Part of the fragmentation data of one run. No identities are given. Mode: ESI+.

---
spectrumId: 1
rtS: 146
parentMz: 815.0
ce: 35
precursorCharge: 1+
peaks:
  439.9: 100
  437.9: 83
  345.9: 22
  343.9: 20
  441.9: 19
  438.9: 16
  533.9: 14
  440.8: 12
  241.9: 10
  457.5: 9
  531.7: 9
  531.9: 8
  619.0: 7
  341.8: 6
  347.8: 5
  535.7: 5
  617.1: 5
  455.7: 4

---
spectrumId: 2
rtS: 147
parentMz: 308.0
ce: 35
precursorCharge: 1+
peaks:
  279.9: 100
  244.0: 89
  265.9: 66
  201.9: 36
  245.0: 21
  280.9: 12
  209.0: 11
  207.9: 9
  179.9: 7
  174.8: 6
  266.9: 6
  245.9: 4
  237.9: 3

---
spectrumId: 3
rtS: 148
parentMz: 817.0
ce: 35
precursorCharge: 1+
peaks:
  439.9: 100
  441.9: 40
  437.9: 38
  345.9: 16
  533.9: 16
  440.9: 14
  438.9: 10
  343.9: 9
  440.7: 8
  531.9: 8
  241.9: 7
  347.8: 7
  457.6: 6
  244.0: 6
  619.1: 6
  618.8: 5
  443.8: 5
  442.9: 5

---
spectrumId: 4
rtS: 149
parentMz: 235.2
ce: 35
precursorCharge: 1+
peaks:
  85.9: 100
  86.9: 4

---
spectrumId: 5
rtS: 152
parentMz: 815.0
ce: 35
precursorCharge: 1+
peaks:
  439.9: 100
  437.9: 84
  533.9: 20
  441.9: 19
  345.9: 17
  343.8: 16
  439.0: 16
  438.7: 12
  440.9: 10
  241.9: 10
  531.9: 9
  440.7: 8
  531.7: 7
  457.4: 6
  455.5: 6
  532.9: 5
  617.0: 5
  455.3: 5

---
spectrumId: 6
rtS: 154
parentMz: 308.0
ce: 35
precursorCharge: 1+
peaks:
  280.0: 100
  244.0: 91
  265.8: 70
  201.9: 37
  245.0: 27
  281.0: 12
  209.0: 12
  208.0: 11
  174.8: 11
  266.9: 8
  180.0: 4
  202.9: 4
  246.1: 4

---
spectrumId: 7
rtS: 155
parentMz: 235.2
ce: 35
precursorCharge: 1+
peaks:
  86.0: 100
  87.0: 5

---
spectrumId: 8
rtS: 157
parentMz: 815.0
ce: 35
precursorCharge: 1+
peaks:
  439.8: 100
  437.9: 93
  441.9: 26
  438.9: 21
  533.9: 17
  343.9: 17
  345.9: 15
  531.9: 15
  242.0: 14
  440.8: 10
  457.5: 9
  616.9: 8
  455.5: 7
  619.0: 6
  348.0: 6
  535.8: 5
  737.9: 4
  244.0: 4

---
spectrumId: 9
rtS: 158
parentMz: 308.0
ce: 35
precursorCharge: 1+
peaks:
  279.9: 100
  244.0: 92
  265.9: 58
  201.9: 35
  245.0: 28
  174.9: 13
  280.9: 11
  209.0: 10
  266.8: 6
  207.8: 6
  208.0: 5
  202.9: 5
  237.9: 4
  179.9: 4
  180.1: 4
  222.9: 4

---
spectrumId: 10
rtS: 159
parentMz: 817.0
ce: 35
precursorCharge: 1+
peaks:
  439.8: 100
  441.8: 51
  437.9: 38
  440.9: 20
  345.8: 15
  343.8: 14
  533.8: 14
  438.9: 10
  535.8: 8
  532.0: 8
  444.0: 7
  347.9: 7
  243.9: 7
  242.1: 6
  443.8: 6
  244.1: 6
  241.9: 5
  457.3: 5

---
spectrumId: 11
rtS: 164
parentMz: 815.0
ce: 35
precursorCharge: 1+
peaks:
  439.8: 100
  437.9: 93
  441.8: 22
  343.9: 19
  345.9: 16
  438.9: 16
  533.9: 15
  531.9: 13
  242.0: 11
  457.6: 8
  440.9: 8
  457.4: 7
  455.7: 7
  619.0: 6
  347.9: 6
  455.4: 6
  535.8: 5
  804.2: 5

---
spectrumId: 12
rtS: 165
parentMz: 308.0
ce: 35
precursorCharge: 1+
peaks:
  243.9: 100
  280.0: 99
  265.9: 80
  201.9: 41
  245.0: 31
  174.9: 18
  209.0: 14
  280.9: 14
  266.7: 13
  208.0: 9
  179.9: 6
  246.0: 5
  222.9: 5
  267.8: 4
  282.0: 4
  202.9: 4
  216.0: 4
  177.0: 3

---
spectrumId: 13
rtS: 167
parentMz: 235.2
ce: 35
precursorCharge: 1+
peaks:
  86.0: 100
  87.0: 6

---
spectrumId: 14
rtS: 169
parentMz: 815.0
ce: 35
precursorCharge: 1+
peaks:
  439.9: 100
  437.9: 94
  441.9: 25
  343.9: 19
  343.7: 18
  345.9: 18
  438.9: 16
  533.8: 14
  531.8: 13
  242.0: 12
  440.9: 11
  457.5: 7
  619.0: 7
  457.2: 7
  438.6: 6
  244.0: 6
  457.0: 5
  347.9: 5

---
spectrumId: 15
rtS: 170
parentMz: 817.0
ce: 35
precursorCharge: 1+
peaks:
  439.8: 100
  441.8: 41
  437.9: 36
  440.7: 15
  533.8: 15
  345.9: 14
  440.9: 14
  438.8: 11
  343.9: 8
  241.9: 8
  619.0: 6
  244.0: 6
  457.7: 5
  347.8: 5
  457.5: 5
  457.3: 5
  531.9: 5
  443.9: 5

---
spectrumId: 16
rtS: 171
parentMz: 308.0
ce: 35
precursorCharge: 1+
peaks:
  279.9: 100
  243.9: 91
  265.9: 68
  201.9: 33
  245.0: 32
  280.9: 15
  174.9: 12
  208.9: 10
  208.0: 10
  209.1: 9
  266.8: 8
  179.9: 6
  202.8: 4
  281.7: 3
  246.0: 3

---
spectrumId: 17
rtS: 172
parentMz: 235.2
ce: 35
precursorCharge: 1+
peaks:
  86.0: 100
  86.9: 6

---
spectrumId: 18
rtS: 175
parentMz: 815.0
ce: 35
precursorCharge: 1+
peaks:
  439.8: 100
  437.9: 79
  441.8: 19
  438.9: 18
  345.8: 13
  343.8: 12
  533.9: 11
  242.0: 10
  531.9: 9
  440.9: 7
  455.4: 6
  456.7: 5
  457.5: 5
  457.0: 4
  455.1: 4
  619.1: 4
  738.5: 3
  344.8: 3

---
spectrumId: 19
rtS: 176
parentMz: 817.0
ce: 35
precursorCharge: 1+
peaks:
  439.8: 100
  441.8: 43
  437.9: 40
  440.8: 17
  533.9: 16
  345.9: 13
  438.9: 11
  343.9: 8
  347.9: 7
  619.0: 7
  242.0: 6
  457.4: 6
  531.8: 5
  244.0: 5
  457.6: 5
  534.8: 4
  444.0: 4
  459.4: 4

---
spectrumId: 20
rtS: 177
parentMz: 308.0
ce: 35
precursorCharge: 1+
peaks:
  280.0: 100
  243.9: 84
  265.8: 57
  201.9: 31
  245.0: 23
  281.0: 14
  209.0: 11
  174.9: 10
  208.0: 8
  266.8: 8
  180.0: 4
  246.0: 3
  237.9: 3
  202.9: 3

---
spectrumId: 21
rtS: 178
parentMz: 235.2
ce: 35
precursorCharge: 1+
peaks:
  85.9: 100
  86.9: 5

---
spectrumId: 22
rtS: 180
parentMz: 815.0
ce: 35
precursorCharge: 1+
peaks:
  439.9: 100
  437.8: 95
  441.9: 23
  343.9: 20
  345.9: 18
  533.8: 13
  438.9: 12
  242.0: 12
  440.9: 11
  531.9: 10
  438.6: 8
  244.1: 6
  619.0: 6
  616.9: 5
  457.3: 5
  455.6: 4
  243.9: 4
  535.8: 4

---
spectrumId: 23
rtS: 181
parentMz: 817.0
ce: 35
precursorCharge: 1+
peaks:
  439.9: 100
  437.9: 44
  441.9: 39
  346.0: 18
  440.9: 16
  533.9: 14
  438.9: 11
  242.0: 9
  343.9: 9
  347.9: 7
  619.0: 7
  531.9: 7
  243.9: 6
  443.9: 5
  536.0: 5
  457.5: 5
  534.8: 4
  443.0: 4

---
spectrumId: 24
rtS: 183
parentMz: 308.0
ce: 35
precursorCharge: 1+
peaks:
  243.9: 100
  280.0: 97
  265.9: 59
  201.8: 44
  244.9: 30
  281.0: 13
  209.0: 12
  174.9: 11
  207.9: 10
  266.8: 8
  237.9: 6
  180.0: 5
  245.9: 4
  281.8: 3

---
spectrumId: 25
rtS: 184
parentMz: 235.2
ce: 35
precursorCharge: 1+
peaks:
  86.0: 100
  87.0: 4

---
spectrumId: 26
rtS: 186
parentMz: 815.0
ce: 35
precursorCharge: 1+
peaks:
  437.9: 100
  439.9: 91
  441.9: 26
  343.8: 18
  345.9: 17
  533.8: 17
  438.8: 15
  242.0: 12
  440.8: 11
  531.9: 9
  457.6: 8
  341.9: 7
  531.7: 7
  457.4: 7
  619.0: 6
  347.9: 6
  617.0: 5
  455.6: 5

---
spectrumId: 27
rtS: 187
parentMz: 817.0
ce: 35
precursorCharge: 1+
peaks:
  439.8: 100
  441.9: 52
  437.8: 47
  533.8: 16
  440.9: 14
  345.9: 13
  534.0: 13
  438.9: 10
  343.8: 8
  242.0: 8
  244.0: 7
  347.9: 7
  619.0: 7
  535.9: 6
  443.9: 5
  457.6: 5
  457.2: 5
  455.3: 5

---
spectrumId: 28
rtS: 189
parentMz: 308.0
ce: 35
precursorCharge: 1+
peaks:
  279.9: 100
  244.0: 82
  265.9: 67
  201.9: 44
  245.0: 31
  209.0: 14
  280.9: 14
  174.9: 11
  207.9: 8
  266.9: 7
  215.9: 6
  281.9: 5
  237.9: 4
  246.0: 4
  203.0: 4
  222.8: 3

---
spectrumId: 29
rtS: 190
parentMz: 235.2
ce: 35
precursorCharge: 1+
peaks:
  86.0: 100
  87.0: 6

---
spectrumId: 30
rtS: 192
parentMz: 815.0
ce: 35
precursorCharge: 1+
peaks:
  439.9: 100
  437.8: 84
  441.8: 19
  343.8: 17
  345.9: 16
  438.9: 15
  531.9: 13
  242.0: 13
  440.9: 11
  533.8: 10
  534.1: 10
  619.0: 9
  535.7: 7
  347.9: 6
  457.5: 6
  244.0: 5
  455.6: 4
  532.9: 4

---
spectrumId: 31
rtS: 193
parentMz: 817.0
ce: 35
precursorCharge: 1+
peaks:
  439.9: 100
  441.9: 61
  437.9: 43
  533.9: 21
  440.9: 18
  345.9: 18
  343.9: 12
  535.8: 10
  457.2: 10
  439.0: 9
  531.9: 9
  619.0: 8
  241.9: 7
  347.9: 7
  459.7: 6
  457.6: 6
  459.5: 6
  786.3: 6

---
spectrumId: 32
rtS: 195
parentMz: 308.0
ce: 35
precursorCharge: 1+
peaks:
  279.9: 100
  244.0: 96
  265.9: 73
  201.9: 42
  245.0: 16
  174.9: 13
  280.9: 13
  209.0: 12
  266.8: 6
  208.0: 6
  223.0: 5
  180.0: 4
  246.0: 4
  177.1: 3
  202.9: 3
  281.9: 3
  237.8: 3

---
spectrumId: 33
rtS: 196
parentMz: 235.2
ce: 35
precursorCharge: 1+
peaks:
  85.9: 100
  87.0: 6

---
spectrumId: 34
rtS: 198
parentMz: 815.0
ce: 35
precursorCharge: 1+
peaks:
  439.9: 100
  437.9: 69
  441.9: 21
  438.9: 13
  343.9: 12
  533.8: 12
  345.9: 11
  440.8: 10
  242.0: 9
  531.9: 8
  244.0: 7
  457.2: 6
  804.3: 5
  455.6: 5
  455.3: 5
  619.1: 5
  618.8: 4
  348.0: 3

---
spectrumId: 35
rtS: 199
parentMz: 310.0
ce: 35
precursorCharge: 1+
peaks:
  280.0: 100
  244.0: 98
  265.9: 63
  201.9: 35
  245.0: 27
  281.0: 15
  209.0: 12
  174.9: 10
  207.9: 9
  266.9: 7
  246.0: 4
  179.9: 4
  216.0: 4
  237.9: 3
  203.0: 3

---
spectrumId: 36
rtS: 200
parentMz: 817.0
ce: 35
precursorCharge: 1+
peaks:
  439.9: 100
  441.9: 42
  437.9: 41
  345.9: 19
  440.9: 17
  533.9: 14
  438.9: 11
  347.8: 9
  241.9: 9
  344.0: 8
  535.8: 7
  343.8: 7
  619.0: 6
  443.8: 6
  531.9: 5
  457.4: 5
  442.9: 5
  616.9: 5

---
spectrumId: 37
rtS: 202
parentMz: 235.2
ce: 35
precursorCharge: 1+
peaks:
  86.0: 100
  87.0: 7

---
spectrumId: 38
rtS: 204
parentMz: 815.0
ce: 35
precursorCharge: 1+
peaks:
  437.9: 100
  439.9: 99
  441.9: 31
  345.9: 18
  343.9: 17
  533.9: 13
  438.9: 13
  241.9: 13
  531.9: 10
  440.9: 9
  531.6: 8
  616.8: 6
  617.1: 6
  457.2: 6
  457.5: 6
  455.5: 6
  455.7: 5
  619.0: 5

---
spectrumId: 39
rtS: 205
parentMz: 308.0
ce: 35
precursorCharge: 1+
peaks:
  244.0: 100
  279.9: 99
  265.9: 69
  201.9: 34
  245.0: 27
  209.0: 13
  208.0: 12
  174.9: 10
  280.9: 10
  266.9: 8
  281.8: 6
  245.9: 6
  223.0: 6
  180.0: 5
  237.8: 5
  238.0: 4
  215.9: 4
  179.9: 4

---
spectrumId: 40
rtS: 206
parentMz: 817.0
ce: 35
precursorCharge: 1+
peaks:
  439.9: 100
  441.9: 41
  437.9: 38
  345.9: 18
  440.9: 14
  533.8: 13
  457.4: 8
  439.0: 8
  343.7: 8
  242.0: 8
  343.9: 7
  531.9: 7
  535.9: 7
  347.9: 6
  619.0: 6
  457.2: 5
  443.9: 5
  442.9: 4

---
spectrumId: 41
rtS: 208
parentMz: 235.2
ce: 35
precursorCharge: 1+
peaks:
  85.9: 100
  86.9: 5

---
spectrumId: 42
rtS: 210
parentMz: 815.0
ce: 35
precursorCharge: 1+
peaks:
  439.8: 100
  437.9: 75
  441.9: 25
  438.9: 17
  345.9: 15
  533.9: 15
  343.8: 14
  242.1: 12
  531.9: 11
  440.9: 10
  457.4: 7
  455.4: 6
  619.1: 6
  617.2: 5
  616.9: 5
  347.9: 5
  618.8: 5
  244.0: 4

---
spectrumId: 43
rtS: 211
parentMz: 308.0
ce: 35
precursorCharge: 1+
peaks:
  244.0: 100
  279.9: 91
  265.8: 61
  201.9: 36
  245.0: 29
  280.9: 13
  174.9: 11
  266.9: 11
  209.0: 10
  207.9: 8
  180.0: 5
  202.9: 4
  237.8: 4
  215.9: 3
  210.1: 3

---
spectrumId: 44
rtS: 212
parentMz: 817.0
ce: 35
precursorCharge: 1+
peaks:
  439.9: 100
  441.9: 46
  437.9: 40
  345.9: 19
  533.9: 16
  440.8: 15
  343.9: 11
  347.9: 8
  241.9: 8
  619.1: 8
  531.8: 7
  438.9: 7
  457.4: 7
  244.0: 6
  618.9: 6
  443.8: 6
  535.9: 5
  456.9: 4

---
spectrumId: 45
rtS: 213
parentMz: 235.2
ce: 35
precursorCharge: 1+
peaks:
  86.0: 100
  86.9: 6

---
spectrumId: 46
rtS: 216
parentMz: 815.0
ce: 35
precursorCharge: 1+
peaks:
  439.9: 100
  437.9: 90
  441.8: 22
  343.9: 18
  533.9: 17
  438.9: 16
  531.9: 13
  345.9: 12
  440.9: 10
  242.0: 9
  618.9: 8
  455.2: 6
  455.4: 6
  347.8: 5
  457.2: 5
  455.7: 5
  535.8: 4
  457.4: 4

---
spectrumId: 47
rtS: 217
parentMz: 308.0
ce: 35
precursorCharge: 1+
peaks:
  279.9: 100
  244.0: 96
  265.9: 67
  201.9: 46
  244.9: 24
  209.0: 13
  280.9: 12
  174.9: 8
  266.8: 8
  207.9: 6
  180.0: 5
  222.9: 4
  177.1: 4
  202.9: 4
  237.8: 3
  246.0: 3

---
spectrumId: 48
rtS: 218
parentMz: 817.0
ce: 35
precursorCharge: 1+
peaks:
  439.8: 100
  437.9: 44
  441.9: 36
  440.9: 18
  345.9: 15
  533.9: 9
  343.8: 9
  438.8: 8
  457.6: 7
  532.0: 7
  241.9: 6
  535.9: 6
  347.9: 5
  442.9: 5
  244.0: 4
  455.5: 4
  619.2: 4
  618.8: 4

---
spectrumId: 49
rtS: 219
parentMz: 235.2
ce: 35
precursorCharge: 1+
peaks:
  86.0: 100
  87.0: 7

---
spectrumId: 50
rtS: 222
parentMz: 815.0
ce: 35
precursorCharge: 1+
peaks:
  439.8: 100
  437.8: 98
  441.8: 27
  343.9: 18
  345.9: 17
  440.8: 13
  531.9: 13
  438.9: 12
  533.7: 11
  534.0: 9
  457.5: 7
  619.0: 7
  455.6: 6
  242.0: 6
  457.2: 6
  617.0: 6
  244.0: 6
  455.4: 5

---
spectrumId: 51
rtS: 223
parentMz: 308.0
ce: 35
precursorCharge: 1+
peaks:
  243.9: 100
  279.9: 98
  265.8: 65
  201.9: 37
  245.0: 27
  209.0: 18
  280.9: 12
  174.9: 11
  266.8: 9
  208.0: 9
  180.0: 6
  280.7: 5
  215.9: 4
  237.9: 4
  246.1: 4
  202.8: 3
  282.0: 3

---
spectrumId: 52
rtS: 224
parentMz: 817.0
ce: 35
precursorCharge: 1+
peaks:
  439.9: 100
  441.9: 58
  437.8: 47
  345.9: 18
  440.9: 16
  533.9: 13
  438.9: 11
  343.9: 10
  457.5: 8
  347.9: 8
  618.9: 6
  443.9: 6
  244.0: 6
  531.9: 6
  242.0: 6
  442.9: 5
  535.9: 5
  531.7: 5

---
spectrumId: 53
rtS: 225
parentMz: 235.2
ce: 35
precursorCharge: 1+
peaks:
  85.9: 100
  86.9: 4

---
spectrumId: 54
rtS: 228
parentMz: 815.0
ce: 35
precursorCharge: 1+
peaks:
  439.9: 100
  437.9: 76
  345.9: 23
  441.9: 22
  343.9: 19
  533.9: 18
  438.9: 16
  531.8: 13
  440.9: 12
  241.9: 10
  347.9: 7
  457.4: 7
  617.0: 6
  457.0: 5
  616.8: 5
  455.6: 5
  618.9: 5
  456.6: 4

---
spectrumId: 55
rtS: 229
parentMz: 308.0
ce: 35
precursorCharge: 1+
peaks:
  244.0: 100
  279.9: 93
  265.9: 61
  201.9: 34
  245.0: 27
  174.9: 11
  209.1: 11
  266.9: 10
  208.9: 10
  281.0: 10
  280.8: 9
  207.9: 9
  202.9: 5
  215.9: 4
  222.9: 3
  261.0: 3

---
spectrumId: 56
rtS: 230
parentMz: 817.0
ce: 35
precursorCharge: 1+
peaks:
  439.9: 100
  437.9: 39
  441.8: 33
  345.8: 18
  533.8: 15
  440.8: 13
  343.9: 10
  242.0: 7
  438.8: 7
  535.9: 6
  531.9: 6
  457.7: 5
  536.1: 5
  534.8: 5
  457.4: 5
  347.7: 5
  618.9: 5
  241.9: 5

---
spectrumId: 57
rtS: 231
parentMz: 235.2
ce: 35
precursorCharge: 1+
peaks:
  85.9: 100
  86.9: 5

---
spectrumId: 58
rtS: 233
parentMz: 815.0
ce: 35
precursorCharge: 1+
peaks:
  439.9: 100
  437.9: 70
  441.9: 25
  438.9: 16
  345.9: 16
  343.9: 15
  343.7: 13
  242.0: 9
  440.9: 9
  532.0: 8
  531.8: 8
  533.9: 8
  457.6: 7
  617.0: 6
  619.0: 6
  455.2: 3
  535.9: 3
  341.8: 3

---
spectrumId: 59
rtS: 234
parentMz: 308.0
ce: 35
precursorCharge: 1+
peaks:
  280.0: 100
  244.0: 89
  265.8: 67
  201.9: 30
  245.0: 22
  281.0: 13
  174.9: 12
  208.8: 10
  209.0: 10
  266.8: 9
  208.0: 9
  216.0: 3
  179.9: 3
  237.9: 3

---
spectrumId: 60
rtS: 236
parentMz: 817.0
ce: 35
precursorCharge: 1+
peaks:
  439.8: 100
  437.9: 48
  441.9: 40
  440.9: 16
  345.9: 16
  533.9: 15
  440.7: 12
  343.8: 9
  457.6: 8
  457.3: 7
  241.9: 7
  244.0: 7
  532.0: 6
  438.8: 6
  618.9: 5
  439.0: 5
  347.8: 5
  443.9: 4

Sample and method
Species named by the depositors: Lotus japonicus
Instrument: LTQ-FT (Thermo Fisher Scientific)
This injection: ecotype: B-129; organism: Lotus japonicus; tissue: stem
Dataset: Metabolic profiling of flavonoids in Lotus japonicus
